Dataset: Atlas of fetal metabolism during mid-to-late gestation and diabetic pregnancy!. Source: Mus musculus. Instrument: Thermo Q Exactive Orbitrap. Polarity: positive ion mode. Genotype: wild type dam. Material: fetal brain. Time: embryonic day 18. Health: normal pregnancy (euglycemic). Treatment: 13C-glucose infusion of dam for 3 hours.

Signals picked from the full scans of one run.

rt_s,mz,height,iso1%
495,144.0648,5.0e4,-
495,187.0178,4.7e4,-
495,271.1023,4.4e4,-
495,207.0966,4.3e4,-
495,309.0667,4.1e4,-
495,328.1232,3.8e4,-
495,306.0911,3.8e4,-
495,284.0511,3.5e4,-
495,70.0646,3.0e4,-
495,118.0465,2.3e4,-
498,306.0565,1.3e5,-
498,270.0988,8.7e4,-
498,112.0503,8.5e4,-
498,349.1156,8.1e4,-
498,308.0635,4.2e4,-
498,365.1033,3.3e4,-
498,320.0719,2.5e4,-
498,416.0514,1.7e4,-
501,356.0847,1.8e5,20
501,431.0700,1.4e5,-
501,360.1478,9.2e4,-
501,310.1111,7.4e4,-
501,198.0119,5.3e4,-
501,164.0546,5.1e4,-
501,193.0568,4.6e4,-
501,359.0947,4.1e4,-
501,345.1385,3.8e4,-
501,264.0531,3.5e4,-
501,280.2617,3.2e4,-
501,263.0858,2.9e4,-
501,207.1231,2.7e4,-
501,249.0622,2.5e4,-
504,205.0807,9.7e4,-
504,159.1119,8.2e4,-
504,384.0542,6.0e4,-
504,146.9796,3.9e4,-
504,508.1060,3.4e4,-
504,142.0855,3.1e4,-
504,148.0960,2.4e4,-
504,791.1486,2.3e4,-
504,247.0913,1.7e4,-
504,358.1615,1.3e4,-
504,117.0654,1.3e4,-
507,423.0763,1.5e5,-
507,395.1068,1.5e5,-
507,342.0675,1.2e5,-
507,234.0235,1.1e5,-
507,630.0678,1.1e5,-
507,819.1200,9.4e4,-
507,260.0516,7.8e4,-
507,519.1758,7.3e4,-
507,290.0184,4.8e4,-
507,442.1826,4.5e4,-
507,340.0256,4.5e4,-
507,519.1236,4.1e4,-
507,332.1545,3.9e4,-
507,172.0710,3.7e4,-
507,216.0130,3.6e4,-
507,347.0229,3.2e4,-
507,280.1010,3.0e4,-
507,288.1172,2.8e4,-
507,244.1892,1.7e4,-
510,149.0824,1.5e5,-
510,180.0858,1.5e5,-
510,615.1508,1.3e5,30
510,639.0686,1.3e5,-
510,611.0957,1.2e5,47
510,450.0160,1.0e5,-
510,255.0629,1.0e5,-
510,213.0390,5.3e4,-
510,422.0333,4.4e4,-
510,628.1211,4.1e4,-
510,138.0542,4.0e4,-
510,125.0705,3.9e4,-
510,614.1049,3.7e4,-
510,347.1651,2.3e4,-
510,506.0112,2.1e4,-
510,308.1474,1.8e4,-
510,168.0647,1.7e4,-
510,468.2411,1.6e4,-
513,749.1035,1.5e5,30
513,262.1016,1.1e5,18
513,491.0298,1.0e5,27
513,148.0330,3.8e4,-
513,466.0592,3.5e4,-
513,257.0404,3.2e4,-
513,468.0136,2.6e4,-
513,450.0023,2.1e4,-
513,640.1227,2.0e4,-
513,183.8714,1.7e4,-
517,146.0262,1.2e5,-
517,348.0680,9.8e4,-
517,175.0817,8.3e4,-
517,890.1224,8.3e4,-
517,136.0611,8.1e4,-
517,494.0784,7.8e4,-
517,142.0700,7.4e4,-
517,235.0911,6.3e4,-
517,142.0472,5.4e4,-
517,422.2217,4.7e4,-
